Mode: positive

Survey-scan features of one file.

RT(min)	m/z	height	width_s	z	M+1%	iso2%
14.38	302.981	2.2e1	4	-	-	-
14.38	290.604	1.5e1	5	-	-	-
14.39	270.098	3.3e1	4	-	-	-
14.39	102.126	1.1e1	9	-	-	-
14.39	602.549	6.1e0	3	-	-	-
14.40	145.955	2.7e1	4	-	-	-
14.40	483.268	1.5e1	2	-	-	-
14.40	100.959	9.0e0	5	-	-	-
14.40	128.955	7.1e0	5	-	-	-
14.40	550.532	7.1e0	3	-	-	-
14.40	125.967	5.9e0	4	-	-	-
14.41	112.515	2.6e1	5	-	-	-
14.41	485.299	2.5e1	6	-	-	-
14.41	244.890	1.1e1	5	-	-	-
14.41	117.959	9.1e0	2	-	-	-
14.41	153.953	6.1e0	6	-	-	-
14.42	540.197	1.4e1	4	-	-	-
14.42	452.410	1.2e1	5	-	-	-
14.42	138.981	1.1e1	4	-	-	-
14.42	182.197	7.1e0	7	-	-	-
14.43	113.966	9.1e0	5	-	-	-
14.44	542.213	1.8e1	3	-	-	-
14.44	444.347	4.1e0	4	-	-	-
14.45	284.913	2.9e1	12	-	-	-
14.45	245.880	2.9e1	8	-	-	-
14.45	114.069	3.0e0	6	-	-	-
14.46	364.356	5.1e0	4	-	-	-
14.48	543.212	1.5e1	4	-	-	-
14.48	338.337	1.3e1	6	-	-	-
14.48	117.958	1.0e1	5	-	-	-
14.49	494.476	7.1e0	3	-	-	-
14.49	538.517	7.1e0	4	-	-	-
14.49	448.246	3.0e1	5	-	-	-
14.49	101.070	2.3e1	10	-	-	-
14.49	337.277	7.1e0	6	-	-	-
14.49	101.005	7.1e0	5	-	-	-
14.50	113.970	1.4e1	5	-	-	-
14.50	492.447	8.1e0	5	-	-	-
14.50	453.789	7.8e0	3	-	-	-
14.50	124.969	4.1e0	4	-	-	-
14.51	145.955	2.9e1	3	-	-	-
14.51	115.966	2.0e1	6	-	-	-
14.51	137.962	1.1e1	3	-	-	-
14.51	578.199	8.1e0	4	-	-	-
14.51	433.242	7.1e0	5	-	-	-
14.52	158.959	1.4e1	10	-	-	-
14.52	269.094	5.1e0	5	-	-	-
14.52	470.490	5.1e0	4	-	-	-
14.53	467.277	3.6e1	19	-	-	-
14.53	112.516	3.0e1	9	-	-	-
14.53	338.339	1.5e1	8	-	-	-
14.53	270.596	6.3e0	5	-	-	-
14.53	454.432	6.1e0	5	-	-	-
14.54	566.567	7.1e0	3	-	-	-
14.54	508.468	7.1e0	5	-	-	-
14.54	172.992	6.1e0	3	-	-	-
14.54	101.509	1.1e1	5	-	-	-
14.54	291.887	7.1e0	3	-	-	-
14.55	186.982	3.8e1	9	-	-	-
14.55	115.963	2.5e1	4	-	-	-
14.55	639.112	1.3e1	3	-	-	-
14.55	580.587	9.1e0	4	-	-	-
14.55	663.465	8.2e0	4	-	-	-
14.55	687.126	8.1e0	8	-	-	-
14.55	640.581	4.4e0	4	-	-	-
14.55	163.993	4.1e0	4	-	-	-
14.56	223.989	3.0e1	24	-	-	-
14.56	256.915	9.1e0	5	-	-	-
14.56	666.683	6.1e0	4	-	-	-
14.57	548.512	1.0e1	5	-	-	-
14.57	504.462	9.1e0	3	-	-	-
14.57	110.961	6.1e0	5	-	-	-
14.58	144.982	2.2e1	12	-	-	-
14.58	256.265	1.9e1	3	-	-	-
14.58	449.259	1.7e1	6	-	-	-
14.58	114.018	9.7e0	8	-	-	-
14.59	270.099	2.4e1	3	-	-	-
14.60	543.189	1.2e1	6	-	-	-
14.60	540.206	1.9e1	7	-	-	-
14.60	282.907	8.1e0	3	-	-	-
14.60	928.200	4.1e0	4	-	-	-
14.61	448.257	3.2e1	6	-	-	-
14.61	112.967	6.1e0	5	-	-	-
14.62	564.560	9.1e0	5	-	-	-
14.62	100.960	8.1e0	4	-	-	-
14.62	101.009	8.1e0	6	-	-	-
14.63	927.247	7.1e0	3	-	-	-
14.63	101.965	6.9e0	6	-	-	-
14.64	466.261	3.9e1	11	-	-	-
14.64	138.980	1.5e1	6	-	-	-
14.65	142.992	2.2e1	9	-	-	-
14.65	291.611	1.1e1	9	-	-	-
14.65	554.556	9.1e0	3	-	-	-
14.65	102.124	9.1e0	6	-	-	-
14.65	182.963	3.8e1	7	-	-	-
14.65	115.964	2.1e1	5	-	-	-
14.65	485.288	1.7e1	3	-	-	-
14.65	623.587	9.1e0	5	-	-	-
14.65	352.318	4.4e0	5	-	-	-
14.66	165.989	1.4e1	4	-	-	-
